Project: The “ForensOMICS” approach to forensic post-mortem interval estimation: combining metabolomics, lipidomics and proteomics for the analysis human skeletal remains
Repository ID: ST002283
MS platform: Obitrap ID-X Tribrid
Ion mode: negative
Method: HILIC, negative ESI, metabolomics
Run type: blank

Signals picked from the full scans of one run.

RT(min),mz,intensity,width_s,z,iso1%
0.06,346.872,7.7e4,5,-,-
0.08,132.868,3.0e5,5,-,-
0.08,214.833,1.6e5,6,-,-
0.08,146.966,7.9e5,2,-,-
0.08,136.863,8.9e4,7,-,-
0.09,312.731,1.3e5,4,-,-
0.09,212.835,1.3e5,6,-,-
0.09,314.729,1.0e5,4,1,7
0.10,134.865,3.0e5,6,-,-
0.10,125.900,7.7e4,9,-,-
0.11,146.939,1.1e5,13,-,-
0.11,223.798,7.2e5,6,-,-
0.11,221.801,4.7e5,6,-,-
0.11,225.796,4.3e5,6,1,1
0.11,190.928,3.3e5,15,-,-
0.12,326.903,7.8e4,15,1,10
0.14,394.891,6.9e4,17,-,-
0.15,146.966,5.2e5,2,-,-
0.15,258.916,8.7e4,16,-,-
0.16,129.976,7.2e4,4,-,-
0.21,129.976,8.0e4,3,-,-
0.24,123.902,9.7e4,2,-,-
0.25,112.986,9.9e5,1,-,-
0.26,129.976,8.4e4,2,-,-
0.29,129.976,8.1e4,2,-,-
0.34,129.976,8.8e4,4,-,-
0.34,146.966,7.0e5,2,-,-
0.37,132.868,8.9e4,3,-,-
0.38,112.986,9.7e5,1,-,-
0.38,146.966,7.1e5,1,-,-
0.39,129.976,8.2e4,2,-,-
0.40,146.966,7.0e5,2,-,-
0.42,129.976,8.6e4,3,-,-
0.45,112.986,1.1e6,8,-,-
0.48,129.976,8.7e4,2,-,-
0.51,132.868,7.5e4,2,-,-
0.51,129.976,8.7e4,4,-,-
0.61,146.966,6.7e5,1,-,-
0.61,132.868,7.0e4,3,-,-
0.62,129.976,8.3e4,1,-,-
0.63,112.986,9.8e5,1,-,-
0.65,132.868,6.9e4,2,-,-
0.68,112.986,1.1e6,4,-,-
0.68,162.982,2.2e5,13,-,-
0.70,112.986,1.0e6,3,-,-
0.71,132.868,7.5e4,3,-,-
0.72,146.966,7.6e5,2,-,-
0.74,129.976,8.6e4,4,-,-
0.79,112.986,1.0e6,1,-,-
0.79,146.966,7.2e5,2,-,-
0.83,129.976,8.9e4,3,-,-
0.86,129.976,8.7e4,1,-,-
0.87,132.868,7.6e4,10,-,-
0.90,129.976,9.1e4,3,-,-
0.92,112.986,1.1e6,10,-,-
0.93,132.868,7.6e4,8,-,-
0.98,112.986,1.0e6,2,-,-
0.98,146.966,7.5e5,2,-,-
1.00,129.976,9.3e4,5,-,-
1.02,112.986,1.0e6,1,-,-
1.02,146.966,7.5e5,1,-,-
1.04,132.868,7.8e4,3,-,-
1.04,112.986,1.1e6,4,-,-
1.04,146.966,8.2e5,3,-,-
1.04,162.982,2.3e5,12,-,-
1.05,129.976,9.0e4,4,-,-
1.08,112.986,1.0e6,2,-,-
1.09,129.976,9.6e4,7,-,-
1.12,132.868,7.0e4,1,-,-
1.15,132.868,7.6e4,2,-,-
1.18,132.868,7.8e4,2,-,-
1.21,129.976,9.3e4,4,-,-
1.21,146.966,7.7e5,2,-,-
1.25,112.986,1.1e6,3,-,-
1.28,129.976,9.2e4,1,-,-
1.30,112.986,1.1e6,2,-,-
1.32,132.868,7.0e4,4,-,-
1.32,146.966,8.0e5,7,-,-
1.36,112.986,1.1e6,4,-,-
1.37,129.976,9.7e4,5,-,-
1.37,146.966,7.9e5,3,-,-
1.39,129.976,9.4e4,2,-,-
1.42,146.966,7.0e5,1,-,-
1.43,129.976,9.0e4,1,-,-
1.43,132.868,7.0e4,3,-,-
1.44,112.986,1.1e6,8,-,-
1.46,129.976,9.4e4,2,-,-
1.49,146.966,8.2e5,7,-,-
1.49,666.060,4.2e5,4,1,47
1.50,129.976,8.7e4,2,-,-
1.51,386.970,2.7e5,4,1,10
1.52,364.968,2.5e5,4,1,9
1.53,112.986,1.0e6,1,-,-
1.57,489.278,8.2e5,4,1,31
1.57,746.169,1.0e5,4,1,64
1.58,448.970,9.0e4,3,1,11
1.59,655.160,1.4e5,4,1,60
1.59,729.179,9.9e4,4,1,69
1.59,672.150,9.8e4,3,1,52
1.60,748.149,9.1e4,3,1,72
1.60,581.141,1.0e5,4,1,56
1.61,674.129,1.2e5,3,1,60
1.62,512.960,5.2e5,3,1,11
1.62,562.957,1.5e5,3,1,12
1.62,600.110,1.1e5,4,1,51
1.62,494.970,6.9e4,4,1,14
1.64,444.973,4.4e5,4,-,-
1.64,165.041,1.2e5,5,-,-
1.64,462.963,1.8e6,3,1,9
1.64,418.973,2.2e5,3,1,10
1.64,513.019,1.2e5,4,-,-
1.64,473.283,8.3e4,4,1,30
1.65,394.976,1.4e6,5,1,9
1.65,730.465,1.1e5,3,1,37
1.66,421.226,3.0e5,4,1,22
1.66,982.979,1.0e5,2,1,20
1.66,632.002,9.9e4,4,1,17
1.66,526.091,9.7e4,4,1,42
1.66,848.922,9.2e4,3,1,21
1.66,615.012,8.8e4,3,1,19
1.66,412.966,1.2e7,4,1,8
1.66,368.976,2.2e6,4,1,6
1.66,313.078,2.5e5,6,-,-
1.66,551.001,2.4e5,4,1,16
1.66,497.944,2.4e5,4,-,-
1.66,420.991,1.5e5,4,1,11
1.66,826.941,1.3e5,3,1,20
1.66,953.068,1.0e5,4,1,50
1.66,877.069,9.9e4,2,1,54
1.66,568.967,7.1e4,4,1,23
1.66,419.050,6.8e4,4,1,34
1.67,884.993,9.4e4,3,1,26
1.68,363.973,8.1e5,4,-,-
1.68,776.944,3.0e5,2,1,16
1.68,798.926,1.8e5,3,1,18
1.68,834.997,1.7e5,3,1,19
1.68,371.066,1.1e5,5,-,-
1.68,879.050,1.1e5,4,1,53
1.68,803.051,1.1e5,3,1,50
1.69,753.054,1.3e5,3,1,44
1.70,501.005,1.8e5,4,1,15
1.70,345.032,8.9e4,6,1,28
1.70,452.072,8.5e4,5,1,27
1.70,362.969,1.1e7,4,-,-
1.70,318.980,3.2e6,3,1,6
1.70,344.979,4.3e5,6,1,8
1.70,602.089,6.8e4,7,1,49
1.70,293.179,2.7e5,4,1,17
1.70,447.947,2.5e5,3,-,-
1.70,726.947,2.5e5,2,1,15
1.70,829.052,2.3e5,4,1,52
1.70,748.929,2.2e5,2,1,12
1.70,785.000,2.0e5,2,1,22
1.70,279.163,1.6e5,4,1,14
1.70,370.994,1.6e5,4,1,7
1.70,903.071,1.4e5,3,-,-
1.70,698.932,1.2e5,2,1,10
1.70,676.950,1.2e5,2,1,16
1.70,735.004,1.1e5,2,1,14
1.70,337.205,9.5e4,4,1,16
1.70,498.946,7.5e4,3,-,-
1.72,268.983,1.8e6,4,1,5
1.72,679.035,1.4e5,3,1,34
1.72,397.950,7.9e4,3,-,-
1.72,451.007,7.7e4,2,1,12
1.72,239.060,4.3e5,6,-,-
1.73,312.973,3.8e6,4,1,7
1.73,779.055,1.3e5,3,-,-
1.73,216.989,8.6e4,4,-,-
1.74,265.148,1.2e6,4,1,13
1.74,320.998,1.2e6,4,1,10
1.74,309.174,3.2e5,4,1,15
1.74,705.036,2.2e5,3,1,39
1.74,236.996,2.2e5,4,1,8
1.74,528.070,1.7e5,5,1,39
1.74,755.033,1.7e5,3,1,50
1.74,629.038,1.6e5,2,1,36
1.74,378.053,1.4e5,3,1,24
1.74,315.058,1.3e5,4,1,25
1.74,429.050,9.9e4,3,-,-
1.74,447.064,8.6e4,7,1,43
1.74,353.215,8.0e4,5,-,-
1.74,230.986,8.3e4,3,-,-
1.75,297.047,2.9e5,4,1,26
1.75,407.187,1.7e5,4,1,30
1.75,713.061,1.2e5,3,-,-
1.75,456.344,5.1e5,3,1,26
1.75,439.354,2.3e5,3,1,26
1.75,294.982,2.0e5,4,1,10
1.75,424.966,1.3e5,3,1,9
1.75,475.175,7.4e4,3,1,27
1.75,579.041,6.9e4,3,1,31
1.76,339.200,3.9e6,4,1,22
1.76,353.200,2.1e5,3,1,21
1.76,461.159,1.7e5,3,1,17
1.76,410.162,1.2e5,3,1,20
1.76,196.984,9.7e4,3,-,-
1.77,325.184,1.1e7,3,1,20
1.77,262.976,2.2e6,3,1,6
1.77,218.986,1.4e6,3,1,4
1.77,244.985,7.8e5,2,1,4
1.77,505.049,6.0e5,3,1,30
1.77,373.045,5.2e5,3,1,29
1.77,248.973,5.0e5,18,-,-
1.77,393.172,4.0e5,3,1,21
1.77,454.051,3.5e5,5,1,33
1.77,655.039,3.0e5,2,1,33
1.77,343.022,1.8e5,2,1,16
1.77,180.989,1.5e5,3,-,-
1.77,380.976,1.4e5,4,-,-
1.77,651.376,1.4e5,2,1,49
1.77,579.068,1.3e5,4,1,42
1.77,223.798,1.1e5,3,-,-
1.77,565.015,9.5e4,3,-,-
1.77,221.800,8.0e4,2,-,-
1.77,514.018,7.8e4,4,-,-
1.77,665.392,6.9e4,2,1,41
1.77,397.226,1.4e5,3,1,21
1.77,243.899,1.1e5,3,-,-
1.77,637.361,1.0e5,3,1,41
1.77,717.248,7.5e4,2,1,55
1.78,379.156,2.5e5,4,1,23
1.78,396.146,6.9e4,4,1,19
1.79,311.168,7.1e6,4,1,19
1.79,444.973,6.9e4,3,-,-
1.80,447.143,8.5e4,4,-,-
1.80,194.989,3.3e5,3,1,5
1.81,297.153,2.9e6,4,1,17
1.81,212.979,5.0e5,3,1,5
1.81,168.989,4.6e5,3,1,4
1.81,365.140,1.2e5,4,1,17
1.82,490.997,8.1e4,7,1,34
1.82,241.039,2.1e5,3,-,-
1.82,355.032,9.8e4,3,1,18
1.82,439.999,8.9e4,7,1,31
1.82,293.025,8.8e4,3,1,10
1.83,287.044,1.5e5,3,-,-
1.83,534.985,8.2e5,3,1,13
1.84,223.028,2.3e5,4,-,-
1.84,506.990,1.3e5,3,1,13
1.84,323.168,8.0e4,5,1,21
1.84,853.029,1.1e5,3,1,36
1.85,299.026,5.5e5,4,1,22
1.85,380.032,5.4e5,4,1,24
1.85,283.110,1.5e5,3,-,-
1.85,353.014,9.9e4,4,-,-
1.85,112.986,9.8e5,2,-,-
1.86,363.042,7.0e4,4,-,-
1.87,431.030,9.2e5,5,1,25
1.87,507.028,9.8e4,6,1,39
1.88,345.032,1.0e5,4,1,21
1.88,112.986,1.0e6,2,-,-
1.88,795.024,1.2e5,2,1,40
1.88,476.979,3.8e5,3,1,11
1.88,522.985,1.6e5,3,1,12
1.88,481.027,9.9e4,3,1,30
1.88,615.014,9.2e4,3,1,20
1.89,162.982,3.4e5,7,-,-
1.90,458.988,8.2e4,3,1,10
1.93,146.966,4.9e5,10,-,-
1.94,129.976,6.9e4,7,-,-
1.96,178.880,4.1e5,4,1,2
1.96,146.908,1.4e5,4,-,-
1.96,192.883,9.3e4,4,-,-
1.96,148.907,6.9e4,4,-,-
1.97,224.856,1.3e5,3,-,-
1.97,232.859,7.2e4,2,-,-
1.98,190.884,9.4e4,3,-,-
1.98,219.882,7.1e4,2,-,-
1.99,222.856,1.3e5,3,-,-
1.99,283.264,9.8e4,3,1,19
1.99,348.990,7.3e4,2,1,18
2.00,346.235,8.7e4,2,1,14
2.00,112.986,1.2e6,2,-,-
2.00,363.225,1.2e5,1,1,16
2.00,306.014,7.0e4,1,1,15
2.01,239.129,2.1e5,4,1,14
2.01,225.008,1.4e5,3,-,-
2.01,255.233,8.7e4,3,1,18
2.01,416.978,8.5e4,1,1,29
2.01,289.024,8.3e4,3,1,18
2.01,433.009,2.1e5,2,1,23
2.01,309.171,1.4e5,3,1,20
2.01,509.007,1.0e5,2,1,32
2.01,265.157,8.1e4,2,1,11
2.02,357.011,9.9e5,3,1,19
2.02,293.176,7.8e5,3,1,18
2.02,407.169,6.8e5,2,1,19
2.02,423.164,1.4e5,2,1,19
2.02,199.043,9.8e4,3,1,10
2.02,112.986,3.7e6,2,1,2
2.02,248.960,2.7e6,2,1,5
2.02,226.978,3.7e5,2,1,5
2.02,285.031,2.7e5,2,1,6
2.02,384.935,2.3e5,2,1,8
2.03,457.078,4.6e5,2,1,10
2.03,180.973,1.1e5,19,1,5
2.05,197.963,3.4e5,4,1,3
2.05,251.020,1.3e5,4,-,-
2.06,137.024,8.1e4,7,1,12
2.07,514.325,2.2e5,3,1,26
2.08,129.976,9.5e4,2,-,-
2.13,112.986,1.3e6,2,-,-
2.14,129.976,1.1e5,3,-,-
2.15,316.948,1.5e5,33,-,-
2.15,162.982,3.0e5,26,-,-
2.16,129.976,1.0e5,1,-,-
2.18,112.986,1.1e6,2,-,-
2.19,129.976,1.1e5,1,-,-
2.22,112.986,1.2e6,1,-,-
2.24,146.966,1.1e6,12,-,-
2.24,129.976,9.1e4,3,-,-
2.26,146.966,9.3e5,6,-,-
2.27,112.986,1.2e6,4,-,-
2.29,129.976,9.9e4,6,-,-
2.35,112.986,1.1e6,2,-,-
2.36,112.986,1.2e6,2,-,-
2.36,146.966,8.1e5,1,-,-
2.36,162.982,2.4e5,118,-,-
2.37,146.966,7.9e5,4,-,-
2.38,112.986,1.1e6,1,-,-
2.38,146.966,7.5e5,1,-,-
2.44,112.986,1.1e6,2,-,-
2.47,129.976,8.7e4,4,-,-
2.50,132.868,7.1e4,17,-,-
2.50,112.986,1.2e6,15,-,-
2.50,129.976,7.6e4,3,-,-
2.52,253.075,1.0e5,27,1,7
2.55,251.059,1.6e5,28,-,-
2.56,137.024,2.4e5,3,1,9
2.56,132.868,8.3e4,4,-,-
2.56,242.176,8.5e4,18,-,-
2.57,293.176,2.3e5,3,1,19
2.58,124.991,1.4e6,7,1,2
2.58,192.979,1.1e5,7,1,5
2.60,209.969,2.3e5,7,1,2
2.60,132.868,8.7e4,5,-,-
2.60,167.932,8.4e4,6,-,-
2.61,129.976,7.3e4,5,-,-
2.67,129.976,9.8e4,6,-,-
2.72,146.966,8.4e5,4,-,-
2.72,129.976,9.9e4,3,-,-
2.76,132.868,8.5e4,2,-,-
2.78,146.966,8.1e5,1,-,-
2.81,129.976,1.0e5,6,-,-
2.84,146.966,1.3e6,5,-,-
2.84,134.865,6.8e4,28,-,-
2.87,216.877,2.2e5,7,-,-
2.87,140.986,8.5e4,90,-,-
2.89,243.899,1.3e7,7,-,-
2.89,244.897,5.9e6,7,1,3
2.89,245.894,5.0e6,7,-,-
2.89,241.899,2.4e6,6,-,-
2.89,146.966,1.3e6,4,-,-
2.89,247.892,6.6e5,7,1,3
2.89,316.921,4.4e5,6,-,-
2.89,231.944,3.2e5,7,-,-
2.89,198.904,2.7e5,6,-,-
2.89,486.876,1.9e5,6,-,-
2.89,522.948,1.7e5,5,1,7
2.89,239.904,1.5e5,5,-,-
2.89,247.898,9.2e4,6,-,-
2.89,195.906,8.2e4,5,-,-
2.89,437.970,7.8e4,5,-,-
2.91,401.898,3.0e5,6,-,-
2.91,571.854,1.3e5,5,-,-
2.91,728.974,7.7e4,5,1,11
2.91,213.917,7.1e4,5,-,-
2.92,243.888,7.9e4,5,-,-
2.92,214.880,7.7e5,7,-,-
2.92,226.909,1.1e5,7,-,-
2.92,209.949,7.6e4,6,-,-
2.93,112.986,5.7e5,1,-,-
2.94,294.896,9.0e4,8,-,-
2.95,219.875,9.5e4,8,-,-
2.95,217.878,3.1e5,8,-,-
2.96,187.861,1.2e5,4,-,-
2.96,189.858,7.4e4,4,-,-
2.97,129.976,7.8e4,1,-,-
2.98,223.798,9.1e4,12,-,-
2.99,146.966,1.4e6,8,-,-
3.00,112.986,9.0e5,1,-,-
3.01,129.976,1.0e5,6,-,-
3.01,132.868,7.5e4,2,-,-
3.03,112.986,9.7e5,2,-,-
3.07,112.986,1.1e6,3,-,-
3.08,132.868,9.3e4,3,-,-
3.08,134.865,7.2e4,58,-,-
3.10,132.868,1.0e5,3,-,-
3.12,112.986,1.1e6,5,1,3
3.14,129.976,9.6e4,8,-,-
3.15,146.966,8.5e5,3,-,-
3.15,132.868,8.6e4,3,-,-
3.18,133.992,8.0e4,5,-,-
3.19,132.868,7.4e4,1,-,-
3.21,132.868,8.2e4,2,-,-
3.23,146.966,8.7e5,8,-,-
3.25,129.976,1.0e5,2,-,-
3.29,112.986,1.0e6,3,-,-
3.32,146.966,9.0e5,3,-,-
